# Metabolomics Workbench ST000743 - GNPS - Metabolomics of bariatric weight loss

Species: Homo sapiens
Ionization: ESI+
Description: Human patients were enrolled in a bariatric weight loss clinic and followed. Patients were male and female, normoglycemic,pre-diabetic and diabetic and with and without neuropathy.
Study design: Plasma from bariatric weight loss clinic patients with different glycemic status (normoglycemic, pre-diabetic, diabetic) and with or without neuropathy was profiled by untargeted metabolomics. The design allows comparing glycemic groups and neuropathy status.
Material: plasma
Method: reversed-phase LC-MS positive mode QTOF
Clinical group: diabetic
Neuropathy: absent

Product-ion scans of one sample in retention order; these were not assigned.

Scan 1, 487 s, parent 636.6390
strong (>30%): 636.634 618.616 264.268
medium (5-30%): 619.527 601.525 339.287 59.064
weak (<5%): 619.650 619.619 601.580 601.502 600.589 600.572 587.530 537.532 337.275 282.270 252.259 250.263 250.249 238.246 205.199

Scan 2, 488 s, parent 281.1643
strong (>30%): 151.028 150.026 149.023
medium (5-30%): 281.168 207.091 206.090 122.032
weak (<5%): 205.083 123.036 121.027 93.031 57.069

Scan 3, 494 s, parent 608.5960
strong (>30%): 608.598 590.590
medium (5-30%): 572.572 264.266 250.252 236.238
weak (<5%): 591.354 560.582 354.376 282.281 268.260 254.247 238.252

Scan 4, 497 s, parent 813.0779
strong (>30%): 794.688 632.640 184.074
medium (5-30%): 795.670 614.620 264.268
weak (<5%): 788.668 788.613 786.593 779.619 650.662 650.636 650.612 616.636 602.627 282.286 278.284 252.272 185.077

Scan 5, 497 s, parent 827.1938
strong (>30%): 827.189 816.704 815.703 778.620 184.072
medium (5-30%): 809.707 779.605 655.633 654.610 654.601
weak (<5%): 817.706 816.652 815.744 797.666 779.655 778.656 768.490 767.601 655.614 633.644 633.612 185.081

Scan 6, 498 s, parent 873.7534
strong (>30%): 815.701
medium (5-30%): 873.753 184.072

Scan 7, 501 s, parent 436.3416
strong (>30%): 436.344 391.281 149.023
medium (5-30%): 377.126 261.044 217.052
weak (<5%): 419.390 419.367 419.335 419.307 401.250 395.108 383.336 354.376 279.163 279.061 261.158 167.032 157.083 113.131 113.061 71.086

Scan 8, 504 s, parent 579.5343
strong (>30%): 579.537 301.142

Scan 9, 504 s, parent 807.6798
strong (>30%): 807.683
weak (<5%): 805.102 748.654 748.590 748.566 748.538 748.487 747.613 747.584 747.557 746.585 624.557 624.511 431.346 184.074 59.063

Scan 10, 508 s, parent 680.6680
strong (>30%): 680.666 663.452
medium (5-30%): 607.390 551.326 495.261 59.062
weak (<5%): 622.613 604.602 439.201

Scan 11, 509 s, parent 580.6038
strong (>30%): 580.600 562.599 302.143 301.141
medium (5-30%): 563.570 517.450 312.324 268.303
weak (<5%): 563.612 563.591 563.538 451.330 399.331

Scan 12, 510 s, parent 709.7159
strong (>30%): 709.713
medium (5-30%): 604.601 88.112
weak (<5%): 692.664 692.499 679.788 674.534 664.493 664.450 656.565 650.656 633.637 622.628 622.597 608.394 552.321 496.256 264.278 236.241 59.062

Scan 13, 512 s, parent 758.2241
strong (>30%): 758.223
medium (5-30%): 503.109 429.089 281.051 184.072
weak (<5%): 475.008 415.037 355.069 341.018 326.964 295.102 267.000 221.086 207.032 147.065

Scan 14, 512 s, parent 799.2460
strong (>30%): 799.249
medium (5-30%): 392.290 391.284 184.071 59.062
weak (<5%): 781.604 280.150 279.155 261.150 167.032 150.024 149.021

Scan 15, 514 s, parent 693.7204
strong (>30%): 693.720 415.275
medium (5-30%): 676.628 675.635 658.590 630.636 606.622 414.270 413.266 396.356 302.143 301.144 88.113
weak (<5%): 676.581 648.631 579.522 578.532 395.347 394.338 393.334 338.281 337.280

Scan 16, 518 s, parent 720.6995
strong (>30%): 720.696
medium (5-30%): 579.537 59.062
weak (<5%): 644.633 619.606 184.075

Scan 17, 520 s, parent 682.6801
strong (>30%): 682.677 665.463
medium (5-30%): 619.622 609.399 553.337 497.275 496.270
weak (<5%): 663.353 647.589 624.627 620.628 619.647 608.401 592.390 553.359 552.333 441.211 439.207 385.340 369.356 264.266 59.063

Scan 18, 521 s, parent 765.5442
strong (>30%): 580.538 102.128
medium (5-30%): 748.527 707.362 705.509 664.482 664.451 658.626 579.529 576.513 413.268 308.297 103.132 59.062
weak (<5%): 707.384 129.099

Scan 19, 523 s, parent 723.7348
strong (>30%): 723.732 663.456
medium (5-30%): 706.496 636.628 618.616 607.396 551.331 495.266 88.112
weak (<5%): 714.823 664.454 650.630 608.576 600.580 580.366 439.215 370.355 369.349 264.267 250.251 60.065 59.063

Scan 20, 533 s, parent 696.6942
strong (>30%): 696.703 581.539
medium (5-30%): 672.645 672.620 661.601 651.655 633.660 633.636 615.623 609.657 88.113
weak (<5%): 679.576 661.640 651.674 643.681 634.647 579.558 579.537 340.290 265.269 264.267 59.062

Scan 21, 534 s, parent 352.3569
strong (>30%): 352.357 74.098
weak (<5%): 335.262 279.103 269.151

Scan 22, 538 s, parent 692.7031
strong (>30%): 692.700 414.270 413.267
medium (5-30%): 302.144 301.140 59.062
weak (<5%): 690.491 675.691 675.656 675.622 675.586 674.683 674.647 674.612 657.576 634.653 619.530 577.511 393.334 368.388 339.290 278.283

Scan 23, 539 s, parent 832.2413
strong (>30%): 832.243
medium (5-30%): 355.070 281.050
weak (<5%): 829.582 815.216 773.508 649.517 577.128 503.108 429.091 415.039 400.987 369.112 341.018 267.000 221.084 184.073 147.066

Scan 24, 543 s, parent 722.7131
strong (>30%): 722.716
medium (5-30%): 59.062
weak (<5%): 705.508 705.474 646.650 607.568 369.354 264.267

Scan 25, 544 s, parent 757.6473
strong (>30%): 757.643
medium (5-30%): 184.075
weak (<5%): 755.221 739.611 699.494 698.460 679.774 675.680 675.656 675.635 613.890 574.474 484.413 367.242 185.079 137.134 59.065

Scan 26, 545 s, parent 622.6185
strong (>30%): 604.637 354.373 268.300
medium (5-30%): 605.619 605.575 587.597 338.337 286.309 282.319
weak (<5%): 311.302 88.112

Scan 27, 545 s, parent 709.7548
strong (>30%): 709.753
medium (5-30%): 692.631 692.598 674.607 674.562 646.629 622.685 622.653 622.632 429.361 339.284 88.112
weak (<5%): 677.619 674.697 664.457 649.869 646.649 594.543 549.472 429.385 410.385 409.361

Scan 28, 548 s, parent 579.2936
strong (>30%): 301.141
medium (5-30%): 579.293

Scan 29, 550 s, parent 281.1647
strong (>30%): 151.028 150.026 149.023
medium (5-30%): 281.165 207.090 206.089
weak (<5%): 205.086 123.033 122.034 121.027 65.041 57.072

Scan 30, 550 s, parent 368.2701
strong (>30%): 368.269 89.116 88.112
medium (5-30%): 323.315 90.118
weak (<5%): 351.290 350.316 310.216 281.108 199.968 160.126 102.129 102.094 101.060 90.089

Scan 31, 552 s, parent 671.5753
strong (>30%): 671.580 369.353
medium (5-30%): 636.616 393.295 303.232
weak (<5%): 669.433 654.454 636.596 367.336 313.278 301.137 287.276 273.254 259.247 257.225 243.217 233.224 229.193 189.160 175.150 161.131 147.115

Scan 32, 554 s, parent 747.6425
strong (>30%): 747.633
medium (5-30%): 687.632 681.623
weak (<5%): 730.735 729.804 729.704 711.685 689.554 686.603 679.603 665.638 641.637 641.604 640.645 640.618 524.478 469.324 327.284 184.073 89.071 88.114 59.063

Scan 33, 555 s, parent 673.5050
strong (>30%): 638.617
medium (5-30%): 358.340
weak (<5%): 673.512 656.650 655.571 591.489 369.353 264.274 123.117

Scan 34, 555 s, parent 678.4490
strong (>30%): 660.665 643.638
medium (5-30%): 642.636 641.633 362.358 292.298 264.268
weak (<5%): 661.648 630.652 363.364 361.354 360.348 310.309 282.281 280.300

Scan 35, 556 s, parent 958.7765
strong (>30%): 958.777 680.621
medium (5-30%): 301.141
weak (<5%): 680.493 663.458

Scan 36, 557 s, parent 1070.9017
strong (>30%): 1070.897 680.620 413.266
weak (<5%): 1010.690 761.525 679.615 663.471 663.440 414.264

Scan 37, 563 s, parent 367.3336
strong (>30%): 367.337 89.116 88.113
weak (<5%): 322.309 280.096 159.116 145.101

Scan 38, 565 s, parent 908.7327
strong (>30%): 908.739 597.486
medium (5-30%): 891.708 599.502
weak (<5%): 873.735 873.700 637.476 625.529 625.504 623.495 621.487 613.482 611.470 609.454 601.520 595.470 587.472 573.486 337.274 311.257 184.072

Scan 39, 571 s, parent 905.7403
strong (>30%): 889.692 889.664 845.656 845.541 820.672 605.570 355.066 184.072 59.063
medium (5-30%): 902.768 845.616 844.820 823.712 341.017

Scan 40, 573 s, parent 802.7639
strong (>30%): 802.765 601.521
medium (5-30%): 784.755 579.528 578.523 573.490 540.537 531.447 522.525 520.511 505.426 503.411 184.073
weak (<5%): 785.672 587.508 548.544 547.468 545.460 538.524 529.418 507.441 413.268

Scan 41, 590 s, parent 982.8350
strong (>30%): 982.837 924.718 900.709
medium (5-30%): 897.698 824.686
weak (<5%): 965.780 965.750 964.863 947.795 938.699 923.732 919.595 905.671 905.634 899.715 897.743 897.666 875.708 823.651 636.526 88.112

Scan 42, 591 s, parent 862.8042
strong (>30%): 575.504 551.503 549.488
medium (5-30%): 845.723 589.485 577.519
weak (<5%): 603.526 591.492 573.486 565.485 547.473 313.277 88.112

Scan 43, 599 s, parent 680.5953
strong (>30%): 663.455 607.391 369.352
medium (5-30%): 680.600 663.574 551.329 495.266
weak (<5%): 663.683 439.200 383.134 295.224 243.208 147.118

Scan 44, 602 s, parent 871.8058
strong (>30%): 854.731 600.506 598.491 597.488 576.505 575.502 574.490 573.488
medium (5-30%): 868.974 836.722 602.522 599.503 578.522 577.518 572.476 571.473 550.491 337.274 313.274 262.224 261.220 243.210

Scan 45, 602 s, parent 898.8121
strong (>30%): 881.751 603.525 602.522 601.510 600.506 599.497 598.490
medium (5-30%): 863.740 627.525 626.519 597.485 575.495 574.486
weak (<5%): 895.903 880.744 625.514 576.505 573.488 339.287 263.234 262.225 261.221

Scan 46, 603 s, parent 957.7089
strong (>30%): 957.698 875.712
weak (<5%): 939.908 925.787 899.729 899.704 799.669 104.070 102.126

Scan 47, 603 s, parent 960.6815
strong (>30%): 960.693 875.700
medium (5-30%): 902.723
weak (<5%): 943.858 943.803 943.775 942.881 942.845 925.791 925.743 916.717 916.671 901.708 901.680 901.648 900.730 900.681 878.726 877.723 639.521 638.501 323.198

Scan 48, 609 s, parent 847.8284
strong (>30%): 830.732 602.522 576.505 575.501 574.490 573.487 550.489 549.486 548.475 547.472
medium (5-30%): 845.053 812.722 601.520 578.521 263.237
weak (<5%): 604.537 577.519 552.509 313.274 311.259 264.240 237.221

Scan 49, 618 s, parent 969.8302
strong (>30%): 88.113
medium (5-30%): 966.781 853.729 578.521 89.116
weak (<5%): 952.854

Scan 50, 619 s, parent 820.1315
strong (>30%): 802.792 549.485 547.465
medium (5-30%): 577.547 576.492 575.506 575.479 538.536 523.449 520.532 184.069

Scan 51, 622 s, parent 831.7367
strong (>30%): 831.745 575.503 551.499
medium (5-30%): 577.519 549.489
weak (<5%): 813.799 813.771 813.739 813.711 603.546 603.528 577.553 501.476 313.285 313.264 265.256 263.235 245.225 239.234 184.074 165.165 111.118

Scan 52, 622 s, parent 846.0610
strong (>30%): 828.780 758.561 575.493 573.467 549.506
medium (5-30%): 573.493

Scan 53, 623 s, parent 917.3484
strong (>30%): 917.344 613.890 612.884
medium (5-30%): 614.896 611.879
weak (<5%): 914.412 615.893 610.933 610.873

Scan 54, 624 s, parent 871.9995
strong (>30%): 853.917 601.520 599.518 576.529 576.502 575.527 575.501 574.492 573.512 573.479 550.498 266.272
medium (5-30%): 854.823 854.721 853.855 614.627 600.503 599.491 598.480 577.519 574.525 265.274

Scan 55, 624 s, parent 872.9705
strong (>30%): 855.739 599.500 575.503
medium (5-30%): 601.515 577.518 573.485 551.502
weak (<5%): 870.004 854.814 837.750 549.487 313.276 265.248 263.236 261.221

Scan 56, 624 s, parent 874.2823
strong (>30%): 857.760 601.518 577.517 575.502
medium (5-30%): 839.749 603.533 263.237
weak (<5%): 871.994 599.605 573.674 573.488 551.505 339.290 337.273 319.264 313.273 265.253 247.242 245.225 239.237

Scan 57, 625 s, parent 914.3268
strong (>30%): 914.327 611.879 610.874 609.867
medium (5-30%): 613.891 612.886
weak (<5%): 911.406 896.872 895.869 614.897 608.860 592.541

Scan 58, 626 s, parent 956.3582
strong (>30%): 956.357
weak (<5%): 673.510 59.062

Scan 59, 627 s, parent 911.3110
strong (>30%): 911.308
medium (5-30%): 611.883 610.872 609.864 608.861 607.853 606.849
weak (<5%): 628.530 613.886 612.889 605.841 563.518

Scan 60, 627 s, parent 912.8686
strong (>30%): 894.863 591.533
medium (5-30%): 895.774 639.534 627.528 625.517 613.516 611.496 287.236 269.226 203.178
weak (<5%): 630.615 614.624 610.871 609.868 608.862 599.501 589.521 565.518 339.290 327.288 264.268

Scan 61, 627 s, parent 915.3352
strong (>30%): 915.334 611.879 610.873
medium (5-30%): 613.890 612.884
weak (<5%): 896.875 616.532 615.538 614.897 609.863 592.532

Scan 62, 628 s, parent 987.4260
strong (>30%): 987.424 905.757
medium (5-30%): 929.757 88.112
weak (<5%): 929.698 927.743 893.782 893.744 867.728 829.737 602.532 102.126

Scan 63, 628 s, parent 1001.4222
strong (>30%): 984.830 984.786 943.804 943.789 920.607 919.754 867.766 699.547 656.593 655.568 654.544 119.025 102.129
medium (5-30%): 998.582 905.735 855.744 700.511 679.573 656.563 269.212 118.086 88.113
